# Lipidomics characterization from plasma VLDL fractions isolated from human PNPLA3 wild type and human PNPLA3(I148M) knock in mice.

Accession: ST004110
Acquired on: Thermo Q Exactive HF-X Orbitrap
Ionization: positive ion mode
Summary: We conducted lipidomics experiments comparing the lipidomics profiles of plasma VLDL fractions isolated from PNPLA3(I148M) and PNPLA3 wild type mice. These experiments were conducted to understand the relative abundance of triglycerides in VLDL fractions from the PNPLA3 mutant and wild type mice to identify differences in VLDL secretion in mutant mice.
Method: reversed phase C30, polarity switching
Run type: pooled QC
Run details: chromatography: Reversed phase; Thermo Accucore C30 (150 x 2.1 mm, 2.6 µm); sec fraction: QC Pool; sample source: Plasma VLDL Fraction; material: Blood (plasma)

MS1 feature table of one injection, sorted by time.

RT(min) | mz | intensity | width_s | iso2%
16.62 | 648.5723 | 3.6e5 | 8 | -
16.62 | 306.2719 | 2.4e5 | 42 | -
16.64 | 804.5919 | 4.2e5 | 7 | -
16.64 | 362.1509 | 3.9e5 | 43 | -
16.64 | 257.1245 | 2.5e5 | 40 | -
16.65 | 773.6532 | 3.8e5 | 12 | -
16.67 | 802.6325 | 2.4e5 | 12 | -
16.67 | 253.1407 | 2.2e5 | 41 | -
16.68 | 204.1174 | 1.7e5 | 40 | -
16.70 | 679.5756 | 5.2e5 | 42 | -
16.70 | 227.1870 | 2.2e5 | 42 | -
16.71 | 1070.3294 | 8.5e5 | 5 | 87
16.71 | 773.6891 | 4.3e5 | 43 | -
16.71 | 848.6550 | 2.1e5 | 11 | -
16.71 | 795.6108 | 2.0e5 | 9 | -
16.73 | 395.3548 | 2.8e5 | 42 | -
16.74 | 680.4811 | 5.4e5 | 45 | -
16.74 | 790.6517 | 2.4e5 | 8 | -
16.74 | 638.5726 | 2.1e5 | 6 | -
16.76 | 769.5953 | 3.2e5 | 11 | -
16.76 | 282.2790 | 3.0e5 | 41 | -
16.76 | 846.2568 | 2.6e5 | 5 | 68
16.77 | 764.6406 | 5.0e5 | 12 | -
16.79 | 685.4363 | 3.3e5 | 41 | -
16.79 | 243.1094 | 2.5e5 | 41 | -
16.88 | 243.1453 | 2.1e5 | 39 | -
16.88 | 453.3982 | 1.7e5 | 38 | -
16.89 | 806.6066 | 4.7e5 | 7 | -
16.89 | 800.6735 | 2.4e5 | 6 | -
16.89 | 219.1449 | 1.8e5 | 38 | -
16.89 | 281.1221 | 1.8e5 | 38 | -
16.91 | 250.1777 | 5.9e5 | 44 | -
16.92 | 285.1308 | 5.4e5 | 44 | -
16.92 | 244.1908 | 4.4e5 | 42 | -
16.92 | 213.1096 | 3.0e5 | 40 | -
16.92 | 376.3185 | 2.8e5 | 41 | -
16.92 | 254.0941 | 2.4e5 | 40 | -
16.92 | 517.2567 | 2.4e5 | 40 | -
16.92 | 966.2279 | 1.9e5 | 4 | 80
16.92 | 241.0957 | 1.8e5 | 40 | -
16.93 | 299.1098 | 5.2e5 | 44 | -
16.93 | 205.1449 | 3.7e5 | 42 | -
16.95 | 367.3248 | 5.1e5 | 44 | -
16.96 | 985.8852 | 9.2e5 | 88 | -
16.96 | 215.1503 | 5.5e5 | 82 | -
16.96 | 255.1564 | 4.6e5 | 44 | -
16.98 | 709.6138 | 5.0e5 | 28 | -
16.99 | 224.8612 | 9.1e5 | 6 | -
16.99 | 274.2739 | 6.3e5 | 188 | -
16.99 | 971.2886 | 5.9e5 | 8 | -
16.99 | 301.4892 | 5.8e5 | 7 | -
16.99 | 563.5334 | 4.9e5 | 11 | -
16.99 | 240.1147 | 4.7e5 | 22 | -
16.99 | 229.1661 | 3.7e5 | 10 | -
17.01 | 907.7485 | 8.2e5 | 8 | -
17.01 | 436.3573 | 5.1e5 | 78 | -
17.02 | 577.5667 | 4.4e5 | 10 | -
17.02 | 213.1961 | 3.9e5 | 80 | -
17.04 | 230.1238 | 4.5e5 | 115 | -
17.06 | 1007.8631 | 3.9e5 | 17 | -
17.06 | 395.3554 | 3.6e5 | 12 | -
17.06 | 265.2386 | 1.8e5 | 31 | -
17.08 | 243.1452 | 2.3e5 | 31 | -
17.09 | 861.2737 | 1.8e5 | 4 | -
17.11 | 552.4779 | 5.4e5 | 11 | -
17.11 | 211.1329 | 4.4e5 | 33 | -
17.11 | 336.3107 | 3.1e5 | 32 | -
17.11 | 237.1338 | 2.2e5 | 30 | -
17.11 | 272.1549 | 2.2e5 | 30 | -
17.11 | 265.1658 | 1.9e5 | 31 | -
17.11 | 735.6383 | 1.8e5 | 29 | -
17.12 | 671.6419 | 8.7e5 | 8 | -
17.12 | 963.9070 | 3.2e5 | 31 | -
17.12 | 303.1798 | 2.5e5 | 31 | -
17.12 | 252.1811 | 2.0e5 | 29 | -
17.12 | 244.1656 | 1.8e5 | 31 | -
17.14 | 649.6611 | 1.1e6 | 8 | -
17.14 | 209.1536 | 2.0e5 | 31 | -
17.14 | 754.6954 | 1.9e5 | 5 | -
17.15 | 757.6936 | 9.9e5 | 8 | -
17.15 | 832.2411 | 5.4e5 | 32 | -
17.15 | 833.2421 | 5.1e5 | 17 | -
17.15 | 680.4808 | 4.5e5 | 33 | -
17.15 | 939.8496 | 4.2e5 | 7 | -
17.15 | 961.8320 | 3.9e5 | 7 | -
17.15 | 986.8900 | 3.7e5 | 31 | -
17.15 | 729.6883 | 3.0e5 | 6 | -
17.15 | 282.2791 | 2.8e5 | 31 | -
17.15 | 680.5788 | 2.6e5 | 31 | -
17.15 | 713.6634 | 2.6e5 | 10 | -
17.15 | 227.1870 | 2.5e5 | 31 | -
17.15 | 210.1795 | 2.0e5 | 31 | -
17.15 | 423.3453 | 1.8e5 | 30 | -
17.15 | 553.4808 | 1.8e5 | 7 | -
17.17 | 558.4885 | 9.6e5 | 9 | -
17.17 | 563.4440 | 9.5e5 | 10 | -
17.17 | 782.6064 | 7.1e5 | 6 | 27
17.17 | 498.4003 | 3.4e5 | 32 | -
17.17 | 251.1115 | 3.4e5 | 31 | -
17.17 | 233.0788 | 2.8e5 | 31 | -
17.17 | 790.6326 | 2.8e5 | 12 | -
17.17 | 816.6485 | 2.6e5 | 15 | -
17.17 | 571.4618 | 2.5e5 | 31 | -
17.17 | 722.5899 | 2.5e5 | 31 | -
17.17 | 259.1400 | 2.5e5 | 31 | -
17.17 | 231.1451 | 2.3e5 | 31 | -
17.18 | 810.6846 | 3.1e5 | 6 | -
17.18 | 964.9109 | 2.2e5 | 30 | -
17.20 | 760.2212 | 2.0e5 | 29 | -
17.20 | 549.4847 | 1.8e5 | 11 | -
17.21 | 684.2035 | 5.1e5 | 34 | -
17.23 | 422.3416 | 5.3e5 | 35 | -
17.23 | 299.1098 | 4.4e5 | 32 | -
17.23 | 215.1254 | 4.2e5 | 32 | -
17.23 | 215.1140 | 3.6e5 | 31 | -
17.23 | 350.2664 | 2.3e5 | 31 | -
17.23 | 271.2267 | 2.1e5 | 30 | -
17.26 | 800.6530 | 2.3e5 | 11 | -
17.26 | 745.6562 | 2.2e5 | 30 | -
17.27 | 255.1816 | 2.6e5 | 31 | -
17.27 | 809.6533 | 2.1e5 | 9 | -
17.30 | 584.4736 | 3.2e5 | 31 | -
17.30 | 388.2541 | 1.9e5 | 31 | -
17.30 | 425.2873 | 1.7e5 | 30 | -
17.32 | 1144.3488 | 4.5e5 | 5 | -
17.32 | 280.0967 | 1.8e5 | 28 | -
17.33 | 846.2935 | 5.9e5 | 5 | -
17.33 | 847.2940 | 5.9e5 | 5 | 35
17.33 | 1145.3491 | 5.8e5 | 5 | 68
17.33 | 277.2385 | 2.5e5 | 32 | -
17.35 | 634.5412 | 4.3e5 | 7 | -
17.35 | 758.6067 | 2.8e5 | 8 | -
17.35 | 639.4964 | 2.6e5 | 5 | -
17.38 | 376.3185 | 2.8e5 | 31 | -
17.38 | 227.1003 | 1.8e5 | 30 | -
17.39 | 784.6676 | 4.5e5 | 6 | -
17.39 | 344.1760 | 2.2e5 | 31 | -
17.39 | 266.1728 | 1.9e5 | 31 | -
17.41 | 283.2243 | 2.4e5 | 29 | -
17.41 | 456.4201 | 1.8e5 | 9 | -
17.42 | 413.2661 | 3.7e5 | 31 | -
17.42 | 786.6848 | 1.9e5 | 30 | -
17.44 | 760.6659 | 1.9e5 | 28 | -
17.45 | 285.1308 | 5.3e5 | 31 | -
17.45 | 1022.2897 | 1.9e5 | 9 | -
17.47 | 288.2532 | 2.0e5 | 30 | -
17.47 | 920.2755 | 1.8e5 | 5 | -
17.48 | 215.0791 | 2.7e5 | 33 | -
17.50 | 679.5755 | 4.5e5 | 65 | -
17.50 | 593.5983 | 3.5e5 | 6 | -
17.50 | 718.6471 | 3.0e5 | 32 | -
17.50 | 392.3135 | 2.0e5 | 29 | -
17.50 | 219.1449 | 1.9e5 | 30 | -
17.50 | 336.3258 | 1.8e5 | 30 | -
17.50 | 688.5211 | 1.7e5 | 29 | -
17.51 | 685.4363 | 4.0e5 | 32 | -
17.51 | 362.1509 | 3.4e5 | 33 | -
17.51 | 615.5806 | 2.9e5 | 6 | -
17.51 | 213.1096 | 2.8e5 | 31 | -
17.54 | 255.1061 | 4.7e5 | 31 | -
17.54 | 231.1592 | 1.9e5 | 30 | -
17.56 | 299.1825 | 3.6e5 | 33 | -
17.56 | 315.1774 | 2.8e5 | 31 | -
17.56 | 350.2981 | 2.8e5 | 14 | -
17.56 | 253.2023 | 2.5e5 | 30 | -
17.56 | 443.1831 | 2.1e5 | 31 | -
17.56 | 792.6721 | 1.9e5 | 5 | -
17.56 | 270.2427 | 1.8e5 | 29 | -
17.56 | 360.1804 | 1.8e5 | 31 | -
17.57 | 766.6561 | 6.4e5 | 5 | -
17.57 | 244.1908 | 4.5e5 | 33 | -
17.57 | 771.6105 | 3.9e5 | 11 | -
17.59 | 391.2837 | 5.2e5 | 82 | -
17.59 | 540.4475 | 4.6e5 | 63 | -
17.60 | 352.3210 | 4.0e5 | 64 | -
17.62 | 1046.3036 | 7.4e5 | 5 | -
17.62 | 301.4886 | 6.5e5 | 6 | -
17.62 | 226.1802 | 5.7e5 | 63 | -
17.62 | 658.5105 | 5.0e5 | 64 | -
17.62 | 1027.3120 | 4.2e5 | 7 | -
17.62 | 223.1918 | 3.9e5 | 34 | -
17.62 | 263.1250 | 3.4e5 | 33 | -
17.63 | 408.3684 | 5.3e5 | 66 | -
17.65 | 224.8582 | 1.0e6 | 7 | -
17.65 | 246.1014 | 7.9e5 | 297 | -
17.65 | 533.5405 | 6.3e5 | 10 | -
17.65 | 281.1971 | 5.8e5 | 22 | -
17.65 | 253.1272 | 4.3e5 | 40 | -
17.65 | 300.2017 | 4.1e5 | 31 | -
17.65 | 411.3511 | 3.7e5 | 63 | -
17.66 | 512.4162 | 5.7e5 | 29 | -
17.67 | 832.2411 | 5.1e5 | 12 | -
17.67 | 395.3549 | 3.1e5 | 27 | -
17.69 | 961.8321 | 7.0e5 | 8 | -
17.69 | 261.0658 | 3.6e5 | 110 | -
17.69 | 331.1724 | 3.5e5 | 26 | -
17.69 | 214.1299 | 2.8e5 | 22 | -
17.70 | 939.8490 | 7.4e5 | 5 | -
17.70 | 758.2224 | 2.8e5 | 25 | -
17.70 | 235.1300 | 2.5e5 | 24 | -
